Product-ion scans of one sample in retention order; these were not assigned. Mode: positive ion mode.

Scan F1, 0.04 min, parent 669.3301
[125.060,36];[193.245,27];[276.279,24];[277.261,142];[295.252,760];[312.341,28];[339.146,22];[339.998,281];[555.964,27];[650.310,54];[651.276,168];[652.298,999]

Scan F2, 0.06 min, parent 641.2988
[249.252,42];[267.216,499];[267.864,21];[327.211,25];[340.008,223];[340.961,20];[501.368,21];[520.129,22];[565.098,22];[567.732,30];[597.160,30];[621.609,26];[623.001,105];[624.273,999]

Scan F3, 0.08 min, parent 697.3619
[139.134,28];[151.104,31];[223.256,31];[305.334,173];[323.287,999];[340.093,271];[480.912,30];[512.297,73];[623.328,26];[634.706,30];[637.995,29];[677.930,27];[679.301,187];[680.400,679]

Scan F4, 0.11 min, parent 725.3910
[167.193,50];[195.880,61];[333.302,243];[339.977,421];[351.283,999];[425.181,75];[495.927,65];[502.883,61];[540.430,85];[627.588,59];[661.626,53];[706.176,51];[706.901,103];[708.261,767]

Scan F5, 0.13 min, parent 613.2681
[137.124,51];[179.073,43];[239.214,329];[264.323,65];[339.114,45];[339.995,191];[356.120,91];[357.108,115];[358.170,89];[491.334,43];[550.424,64];[578.494,53];[595.118,201];[596.232,999]

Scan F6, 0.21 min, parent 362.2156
[98.983,163];[111.056,111];[113.086,156];[151.113,112];[157.082,160];[232.287,114];[281.169,182];[299.167,288];[302.179,181];[306.159,110];[317.201,377];[327.236,161];[344.017,235];[345.102,999]

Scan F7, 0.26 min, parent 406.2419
[111.059,283];[187.196,286];[276.189,999];[285.099,241];[303.204,254];[304.254,290];[323.110,228];[325.146,401];[327.221,215];[343.108,792];[361.245,513];[370.966,386];[388.362,529];[389.104,879]

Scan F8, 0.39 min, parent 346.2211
[97.088,71];[183.104,86];[216.177,215];[223.001,76];[251.262,84];[265.230,105];[269.235,82];[283.209,501];[284.163,75];[295.230,106];[301.227,999];[311.121,100];[328.134,239];[329.211,546]

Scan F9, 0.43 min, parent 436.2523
[99.129,148];[109.134,127];[111.087,80];[113.107,127];[123.140,180];[137.074,79];[232.152,114];[293.206,101];[306.168,319];[373.188,336];[391.304,999];[401.257,162];[418.256,343];[419.209,296]

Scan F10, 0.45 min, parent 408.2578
[97.101,143];[99.026,129];[101.093,115];[113.088,207];[123.063,139];[141.107,147];[157.098,110];[252.151,145];[276.227,117];[278.250,129];[345.201,351];[362.978,344];[390.281,999];[391.331,347]

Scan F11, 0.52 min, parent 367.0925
[123.142,24];[237.253,35];[307.148,53];[309.005,999];[321.353,33];[331.410,49];[340.041,332];[349.315,145]

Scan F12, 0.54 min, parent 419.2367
[169.134,137];[178.947,131];[265.079,188];[275.241,313];[289.156,168];[314.202,290];[331.109,159];[356.236,256];[361.201,159];[374.123,493];[374.982,150];[384.294,153];[401.265,999];[402.318,579]

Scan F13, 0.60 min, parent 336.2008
[115.097,218];[187.106,154];[208.087,137];[212.994,135];[218.770,152];[255.159,146];[262.266,169];[273.193,195];[276.146,259];[291.265,490];[301.337,168];[310.919,173];[318.232,999];[319.196,648]

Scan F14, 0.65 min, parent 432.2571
[99.048,326];[127.090,657];[140.836,806];[149.082,276];[167.165,288];[275.244,550];[289.150,999];[293.184,532];[320.863,536];[387.315,616];[388.238,930];[389.219,427];[415.303,672];[416.255,823]

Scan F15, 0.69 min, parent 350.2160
[97.084,169];[99.038,150];[151.082,128];[157.141,153];[220.192,129];[257.212,134];[276.198,221];[281.179,209];[287.119,783];[292.322,139];[293.117,129];[305.149,463];[332.200,947];[333.147,999]

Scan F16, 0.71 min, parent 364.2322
[97.114,135];[109.121,364];[115.079,212];[123.089,143];[129.043,141];[157.131,232];[251.183,220];[261.064,143];[266.963,228];[301.076,208];[307.921,203];[319.170,316];[346.157,999];[347.155,869]

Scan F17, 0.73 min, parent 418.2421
[97.121,125];[113.114,149];[127.138,136];[157.149,219];[183.221,121];[254.981,164];[301.135,146];[337.235,259];[341.225,189];[355.270,761];[373.208,620];[383.317,352];[400.338,473];[401.245,999]

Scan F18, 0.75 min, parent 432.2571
[99.073,67];[113.145,79];[123.054,73];[169.018,72];[211.043,69];[302.229,116];[320.999,114];[322.863,82];[351.206,89];[369.072,298];[387.013,315];[397.293,73];[414.312,210];[415.233,999]

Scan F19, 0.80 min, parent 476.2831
[272.201,216];[349.150,215];[400.266,212];[403.237,502];[417.111,415];[418.418,452];[419.449,311];[432.214,268];[433.023,266];[441.436,200];[443.153,203];[458.540,357];[459.281,999];[460.246,879]

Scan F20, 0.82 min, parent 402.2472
[197.101,226];[211.117,222];[271.115,446];[298.280,250];[326.227,180];[329.234,169];[340.398,284];[343.095,255];[345.274,251];[357.685,564];[358.425,325];[359.119,200];[385.205,999];[386.238,842]

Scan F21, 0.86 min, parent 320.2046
[99.104,114];[112.959,86];[115.101,119];[141.147,72];[157.096,73];[205.142,71];[229.187,80];[257.256,179];[259.189,68];[260.263,74];[275.228,228];[285.247,262];[301.983,224];[303.140,999]

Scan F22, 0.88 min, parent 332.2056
[101.009,52];[123.109,73];[166.981,52];[183.238,54];[219.080,66];[251.249,63];[255.078,74];[269.228,330];[287.281,395];[290.344,57];[297.154,182];[314.115,159];[315.176,999];[316.029,51]

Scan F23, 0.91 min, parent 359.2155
[233.172,194];[245.213,181];[251.220,232];[255.109,173];[285.266,163];[287.708,280];[296.238,232];[298.799,176];[300.227,178];[313.312,199];[315.032,544];[332.302,170];[341.129,999];[342.224,638]

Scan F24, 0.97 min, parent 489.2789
[140.946,186];[359.289,412];[373.411,190];[399.372,311];[408.681,337];[417.406,246];[426.232,307];[426.995,201];[433.203,556];[444.171,379];[466.694,206];[471.113,999];[472.158,959];[481.211,242]

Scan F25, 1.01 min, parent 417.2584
[206.078,215];[243.073,200];[263.297,144];[343.206,213];[354.381,307];[357.103,562];[361.059,322];[371.182,229];[372.349,675];[373.265,163];[375.102,270];[382.219,167];[399.325,999];[400.346,732]

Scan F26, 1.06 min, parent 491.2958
[226.999,174];[268.007,133];[361.312,162];[371.115,154];[381.276,125];[393.135,172];[403.264,144];[428.398,118];[433.128,125];[445.973,160];[446.896,134];[453.233,125];[473.230,999];[474.342,544]

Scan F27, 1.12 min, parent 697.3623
[181.136,56];[323.289,845];[340.037,153];[391.217,43];[453.190,54];[483.067,49];[498.208,72];[512.407,110];[541.773,43];[552.820,33];[599.263,97];[653.260,35];[678.805,106];[680.172,999]

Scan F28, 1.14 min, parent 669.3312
[189.127,43];[277.329,141];[295.234,851];[295.917,48];[339.996,225];[347.308,44];[483.333,42];[535.287,42];[581.251,75];[588.687,48];[609.950,61];[625.357,81];[650.993,296];[652.225,999]

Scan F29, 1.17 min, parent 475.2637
[113.093,124];[157.087,111];[183.210,127];[271.203,140];[346.302,162];[388.241,126];[395.250,132];[413.337,235];[431.356,292];[432.958,104];[440.210,104];[441.253,271];[457.950,178];[459.302,999]

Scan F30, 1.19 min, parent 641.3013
[231.224,58];[267.238,386];[340.146,77];[503.244,57];[527.983,83];[539.197,69];[543.207,94];[569.920,71];[581.244,166];[582.098,89];[596.313,71];[598.976,68];[623.377,242];[624.361,999]

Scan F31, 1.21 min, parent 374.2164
[123.098,110];[155.144,72];[183.143,78];[231.223,82];[242.283,85];[255.305,97];[275.036,93];[311.197,456];[314.191,81];[314.933,75];[329.195,342];[339.284,127];[356.190,176];[357.144,999]

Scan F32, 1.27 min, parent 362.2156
[97.024,143];[99.120,128];[113.068,137];[115.083,103];[123.111,83];[157.060,148];[224.231,88];[232.131,205];[281.057,97];[299.227,201];[317.155,220];[318.349,98];[344.154,306];[345.121,999]

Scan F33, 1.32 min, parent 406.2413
[123.133,260];[169.208,155];[189.023,131];[219.125,142];[276.238,718];[303.193,162];[327.227,212];[332.149,206];[343.247,483];[361.232,467];[371.395,145];[388.334,411];[389.286,999];[406.241,357]

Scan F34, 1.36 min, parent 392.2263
[101.130,187];[111.076,201];[115.128,269];[149.026,750];[149.994,329];[171.135,214];[262.052,283];[279.188,372];[280.195,679];[329.183,380];[347.168,310];[357.223,254];[374.226,999];[375.193,886]

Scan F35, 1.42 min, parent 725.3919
[151.161,111];[193.141,65];[333.408,139];[340.181,136];[351.318,999];[591.848,95];[595.294,97];[651.375,97];[665.912,166];[681.124,84];[689.514,81];[690.455,75];[707.096,163];[708.540,604]

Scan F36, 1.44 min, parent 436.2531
[99.119,167];[148.871,109];[157.109,117];[169.147,88];[306.142,202];[324.180,89];[348.012,131];[376.192,126];[377.345,196];[391.165,999];[393.124,159];[401.343,109];[418.410,311];[419.195,293]

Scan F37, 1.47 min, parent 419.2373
[135.100,67];[155.199,54];[156.983,46];[193.216,64];[290.955,165];[301.240,74];[333.278,102];[347.360,102];[358.352,94];[361.322,122];[376.330,999];[385.970,79];[403.392,651];[404.325,265]

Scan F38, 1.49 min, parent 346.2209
[111.040,77];[169.216,116];[209.256,158];[216.133,78];[219.156,85];[241.300,71];[255.202,83];[283.223,247];[295.315,131];[300.201,77];[301.197,521];[311.096,105];[329.121,999];[330.077,65]

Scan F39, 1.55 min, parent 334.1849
[99.097,195];[109.101,359];[111.025,215];[113.139,902];[115.080,380];[123.128,312];[131.105,407];[167.102,287];[227.095,161];[274.986,377];[289.263,821];[299.248,523];[316.207,586];[317.218,999]

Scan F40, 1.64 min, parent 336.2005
[99.004,220];[101.099,229];[115.123,223];[164.131,153];[183.071,158];[222.089,345];[224.173,168];[243.015,155];[261.218,243];[266.231,264];[294.200,242];[301.359,404];[318.239,872];[319.109,999]

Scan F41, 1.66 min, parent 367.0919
[111.101,54];[165.176,62];[235.044,44];[237.219,108];[267.299,83];[279.334,45];[307.049,79];[307.969,112];[309.045,999];[326.172,47];[331.390,77];[340.086,342];[349.368,572];[352.147,53]

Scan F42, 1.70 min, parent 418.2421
[127.167,263];[186.193,124];[221.085,155];[275.200,306];[321.220,139];[356.292,400];[358.342,154];[359.125,507];[361.092,196];[373.395,450];[374.277,672];[384.407,130];[401.279,999];[402.317,854]

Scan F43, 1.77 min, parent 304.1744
[97.132,84];[113.088,167];[157.156,57];[167.109,156];[181.200,108];[183.162,116];[193.034,64];[205.050,64];[227.241,58];[241.126,223];[255.058,62];[259.140,186];[269.316,186];[287.108,999]

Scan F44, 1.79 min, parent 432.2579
[99.112,91];[111.096,86];[113.149,71];[137.150,64];[157.094,96];[302.247,97];[321.037,105];[322.817,70];[327.405,58];[369.226,253];[387.278,368];[397.285,96];[414.168,122];[415.216,999]

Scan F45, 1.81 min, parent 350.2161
[111.128,98];[123.100,116];[139.109,102];[192.160,122];[262.255,122];[269.236,209];[286.963,368];[289.922,136];[292.359,203];[305.174,171];[315.086,273];[318.164,94];[332.280,999];[333.155,273]

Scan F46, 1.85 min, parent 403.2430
[217.243,77];[232.186,66];[271.263,75];[283.304,66];[326.679,116];[329.150,118];[340.204,89];[347.238,208];[357.226,118];[358.256,256];[359.186,162];[368.426,75];[385.254,999];[386.256,213]

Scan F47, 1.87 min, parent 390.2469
[97.098,103];[139.128,83];[169.157,223];[187.048,108];[255.140,100];[260.230,268];[271.251,97];[309.186,179];[327.229,461];[345.264,872];[349.145,90];[355.293,81];[372.234,508];[373.229,999]

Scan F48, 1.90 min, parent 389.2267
[120.944,110];[229.219,102];[255.297,103];[282.832,159];[286.133,137];[298.316,106];[305.262,91];[306.337,151];[329.197,119];[344.184,264];[347.415,107];[353.277,154];[371.051,899];[372.272,999]

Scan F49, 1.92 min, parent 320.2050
[97.059,202];[157.153,150];[159.122,124];[169.215,132];[171.212,123];[185.170,107];[253.301,89];[257.116,165];[261.123,90];[275.208,286];[278.840,69];[285.211,131];[302.247,359];[303.181,999]

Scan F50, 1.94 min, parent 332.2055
[97.107,69];[129.045,53];[159.172,68];[169.079,63];[183.134,50];[255.081,96];[269.130,80];[287.132,358];[288.948,67];[290.324,92];[296.256,53];[297.224,177];[314.362,227];[315.155,999]

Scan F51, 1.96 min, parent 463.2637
[123.077,306];[141.148,137];[169.150,155];[251.292,125];[334.327,384];[343.311,156];[383.181,166];[390.369,181];[401.317,359];[419.338,369];[420.317,131];[429.199,288];[446.234,782];[447.224,999]

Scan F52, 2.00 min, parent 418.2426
[123.095,81];[167.099,86];[223.187,78];[313.225,92];[337.295,171];[355.231,586];[358.340,101];[359.086,89];[362.312,77];[373.250,479];[383.179,267];[400.277,268];[401.186,999];[403.290,77]

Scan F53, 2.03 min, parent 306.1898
[165.065,104];[171.093,73];[193.186,85];[205.161,58];[225.079,106];[229.123,69];[232.176,62];[233.049,85];[243.066,312];[247.145,90];[261.200,293];[271.212,155];[288.274,376];[289.167,999]

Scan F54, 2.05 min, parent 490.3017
[167.115,231];[221.160,257];[315.015,169];[345.223,196];[351.197,173];[383.247,177];[386.246,257];[391.025,230];[415.732,176];[429.902,233];[431.078,187];[446.242,372];[473.282,999];[474.424,455]

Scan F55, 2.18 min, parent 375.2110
[170.148,118];[243.008,89];[277.087,145];[290.802,134];[293.223,220];[301.271,88];[302.248,111];[312.321,274];[329.268,141];[330.160,266];[330.989,277];[339.815,256];[357.229,999];[358.362,500]

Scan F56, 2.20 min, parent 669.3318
[207.009,32];[295.356,546];[340.210,184];[546.358,34];[571.215,31];[581.356,49];[608.478,33];[610.154,48];[612.044,37];[633.155,31];[647.116,35];[649.695,32];[651.488,322];[652.387,999]

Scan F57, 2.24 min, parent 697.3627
[323.284,999];[339.237,46];[340.020,323];[365.194,53];[386.937,42];[401.182,38];[467.239,42];[491.044,50];[509.337,34];[537.317,58];[638.366,59];[645.475,49];[679.349,117];[680.354,953]

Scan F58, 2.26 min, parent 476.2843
[156.138,190];[255.232,144];[272.100,114];[382.311,133];[414.265,194];[417.089,481];[419.704,162];[432.943,303];[433.970,150];[441.258,169];[446.333,153];[459.211,999];[460.344,519];[461.278,123]

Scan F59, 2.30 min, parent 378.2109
[111.147,558];[115.124,630];[139.100,294];[141.052,344];[142.134,387];[155.191,481];[157.046,306];[230.913,277];[248.224,791];[287.349,346];[297.176,314];[315.248,660];[360.390,759];[361.299,999]

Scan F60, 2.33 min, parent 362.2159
[97.130,174];[99.058,130];[101.018,108];[157.199,95];[232.229,310];[281.246,101];[299.132,248];[302.304,87];[315.277,92];[316.666,123];[317.280,178];[327.230,103];[344.181,255];[345.254,999]

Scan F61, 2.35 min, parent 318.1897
[99.093,146];[101.092,58];[111.104,81];[113.119,208];[123.152,70];[127.127,124];[157.108,148];[169.105,129];[171.054,73];[242.882,65];[255.253,128];[273.198,224];[283.353,75];[301.095,999]

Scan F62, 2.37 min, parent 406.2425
[157.125,140];[213.154,101];[275.287,130];[276.159,976];[318.047,155];[318.930,123];[325.233,176];[332.213,175];[343.224,424];[359.333,117];[361.318,354];[371.185,165];[388.075,416];[389.167,999]

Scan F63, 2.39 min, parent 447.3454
[85.098,258];[141.141,707];[149.061,72];[287.258,33];[289.116,999];[307.172,293];[347.338,28];[361.822,31];[370.210,20];[387.112,24];[389.138,27];[429.279,87];[430.253,69];[431.209,103]

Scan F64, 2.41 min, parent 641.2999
[249.233,53];[340.105,50];[341.017,44];[409.415,81];[465.314,60];[495.171,81];[521.386,36];[557.314,54];[565.442,70];[567.484,91];[581.740,44];[596.429,117];[623.224,138];[624.328,999]

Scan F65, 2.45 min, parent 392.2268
[97.113,211];[99.113,147];[113.117,191];[149.001,494];[150.044,205];[262.207,396];[279.273,199];[280.123,562];[311.124,224];[329.188,370];[347.110,542];[357.113,282];[374.066,999];[375.063,561]

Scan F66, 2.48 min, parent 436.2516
[99.080,94];[101.018,113];[115.081,134];[139.154,136];[169.110,167];[183.217,99];[306.193,342];[322.118,155];[323.199,109];[355.305,115];[391.229,999];[401.165,204];[418.419,456];[419.301,362]

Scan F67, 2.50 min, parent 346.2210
[111.056,63];[113.147,43];[153.024,157];[157.063,75];[169.084,49];[182.922,76];[196.067,39];[223.225,74];[245.091,42];[255.090,53];[283.207,209];[301.270,488];[311.234,70];[329.213,999]

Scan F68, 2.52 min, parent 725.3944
[333.376,513];[339.891,102];[351.423,999];[356.270,118];[387.359,146];[481.289,113];[527.859,77];[537.211,80];[540.303,238];[608.580,132];[637.162,138];[707.175,233];[708.310,761];[717.022,175]

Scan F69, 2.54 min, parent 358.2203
[91.118,399];[123.017,350];[137.110,363];[205.207,127];[229.160,165];[246.925,126];[249.115,150];[261.211,250];[268.236,148];[313.206,331];[314.187,700];[317.867,147];[341.212,897];[342.132,999]

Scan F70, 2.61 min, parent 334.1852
[109.123,271];[111.126,259];[165.180,243];[169.138,325];[204.061,217];[243.260,216];[253.196,397];[262.012,213];[271.265,215];[289.243,477];[290.124,208];[299.235,312];[316.218,860];[317.210,999]

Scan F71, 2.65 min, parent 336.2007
[101.122,109];[123.071,222];[137.167,223];[173.198,131];[179.815,99];[206.019,124];[291.274,307];[292.172,103];[295.079,118];[300.146,174];[301.250,120];[308.183,139];[318.207,999];[319.200,430]

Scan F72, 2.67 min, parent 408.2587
[99.130,75];[111.064,82];[115.096,90];[123.140,131];[125.158,108];[137.174,71];[141.157,81];[345.161,112];[363.195,127];[364.185,73];[373.269,112];[390.232,999];[391.244,466];[399.654,679]

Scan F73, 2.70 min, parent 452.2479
[322.194,113];[371.139,92];[379.081,79];[389.303,153];[394.263,70];[395.232,69];[407.294,345];[408.224,119];[416.255,103];[417.264,67];[420.325,126];[434.261,999];[435.181,673];[444.374,396]

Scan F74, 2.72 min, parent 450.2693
[320.322,119];[349.172,106];[369.131,99];[387.354,208];[390.306,95];[405.304,203];[415.181,185];[418.332,103];[432.321,917];[433.205,999];[438.432,160];[442.407,221];[444.371,185];[450.270,446]

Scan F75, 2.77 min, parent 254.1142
[98.088,20];[156.115,999];[196.070,319];[208.141,24];[236.097,220];[237.194,35]

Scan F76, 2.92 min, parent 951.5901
[251.062,92];[252.092,42];[307.106,126];[308.110,89];[309.202,25];[363.204,496];[364.186,485];[365.166,166];[419.230,399];[420.262,462];[421.236,203];[475.311,612];[476.333,999];[477.279,525]

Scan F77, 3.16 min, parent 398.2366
[99.097,69];[160.126,338];[295.254,93];[329.297,83];[335.342,86];[338.182,69];[345.181,69];[353.304,285];[362.358,149];[363.183,580];[380.275,986];[381.204,999];[390.173,268];[398.235,200]

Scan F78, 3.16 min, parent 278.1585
[96.998,94];[125.119,130];[143.092,150];[164.211,43];[169.216,86];[187.059,50];[201.086,54];[204.150,370];[215.223,265];[218.200,88];[243.145,711];[251.191,45];[260.211,999];[261.152,352]

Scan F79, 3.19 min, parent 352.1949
[101.106,133];[111.140,58];[113.104,179];[123.145,145];[131.049,54];[141.103,80];[171.085,71];[222.184,150];[267.232,57];[289.208,148];[306.251,63];[317.176,123];[334.201,999];[335.195,223]

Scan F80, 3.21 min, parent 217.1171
[98.059,704];[111.067,205];[123.080,198];[138.091,999];[147.080,77];[153.114,93];[154.122,94];[155.069,66];[156.102,101];[172.096,510];[175.111,79];[189.091,106];[189.127,69];[217.121,976]

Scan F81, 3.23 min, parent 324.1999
[97.081,61];[99.097,71];[123.013,76];[131.083,71];[264.093,88];[265.253,63];[266.207,101];[278.256,71];[279.265,138];[289.103,347];[296.288,70];[306.242,999];[307.250,383];[316.189,196]

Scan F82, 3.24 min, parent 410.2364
[97.134,157];[99.060,101];[109.009,94];[113.065,100];[123.110,181];[131.011,101];[141.060,130];[347.260,115];[365.358,94];[374.267,98];[375.201,143];[391.329,110];[392.254,999];[393.227,261]

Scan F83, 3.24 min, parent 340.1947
[177.164,40];[238.201,41];[247.313,50];[266.248,93];[280.215,95];[284.317,40];[294.295,56];[295.263,124];[296.235,53];[304.285,161];[305.314,63];[308.178,206];[322.306,999];[323.315,168]

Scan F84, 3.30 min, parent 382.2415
[123.085,56];[141.080,49];[318.908,54];[322.291,49];[327.036,55];[336.216,61];[337.251,109];[346.235,128];[347.204,61];[350.263,158];[363.397,62];[364.274,999];[365.222,204];[382.241,212]

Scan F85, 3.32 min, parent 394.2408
[99.109,99];[125.066,70];[157.077,62];[209.165,129];[308.270,74];[318.233,389];[331.270,86];[343.223,64];[349.275,70];[358.324,76];[359.238,77];[375.343,350];[376.301,999];[377.217,785]

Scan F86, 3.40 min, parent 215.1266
[97.096,999];[123.100,403];[137.141,50];[155.162,119];[156.143,45];[157.097,86];[169.197,48];[179.219,82];[180.227,53];[181.179,158];[183.235,50];[187.235,108];[197.151,524];[198.171,168]

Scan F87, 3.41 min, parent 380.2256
[97.106,117];[115.065,95];[123.108,236];[268.142,327];[322.220,126];[329.289,81];[334.218,114];[335.240,515];[338.197,112];[345.262,228];[348.177,117];[362.221,999];[363.259,482];[371.358,108]

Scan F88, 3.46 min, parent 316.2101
[102.084,448];[123.101,94];[176.109,164];[184.169,100];[216.115,999];[253.229,45];[255.225,34];[260.140,76];[263.118,32];[281.147,122];[284.226,35];[298.158,165];[299.134,475];[316.205,769]

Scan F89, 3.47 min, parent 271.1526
[101.127,71];[113.019,348];[123.143,90];[131.067,89];[137.162,105];[169.148,103];[171.110,312];[211.122,204];[213.183,66];[225.205,271];[235.146,192];[239.127,161];[253.152,999];[254.170,409]

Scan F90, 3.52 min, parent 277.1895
[123.121,70];[149.161,105];[203.062,208];[205.188,68];[217.209,94];[219.158,133];[221.183,75];[231.254,81];[235.238,54];[241.208,79];[245.179,35];[249.271,71];[259.194,999];[260.207,143]

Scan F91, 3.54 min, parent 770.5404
[376.434,87];[377.323,163];[393.278,87];[394.295,169];[395.367,129];[595.100,46];[703.631,54];[712.154,105];[717.486,81];[735.637,199];[736.960,71];[738.396,107];[752.573,293];[753.584,999]

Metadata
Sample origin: Homo sapiens
Mass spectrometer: LTQ Orbitrap Velos
Study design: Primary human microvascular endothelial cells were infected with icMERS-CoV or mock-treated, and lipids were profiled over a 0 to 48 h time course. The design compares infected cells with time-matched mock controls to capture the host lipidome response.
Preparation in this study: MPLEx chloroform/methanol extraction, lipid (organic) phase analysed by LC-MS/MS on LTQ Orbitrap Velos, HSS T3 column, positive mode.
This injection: extract: MPLEx chloroform phase (lipids); material: primary human microvascular endothelial cells; method: lipidomics, positive mode, HSS T3 column, LTQ Orbitrap Velos; time: 48 h; treatment: mock infection
Dataset: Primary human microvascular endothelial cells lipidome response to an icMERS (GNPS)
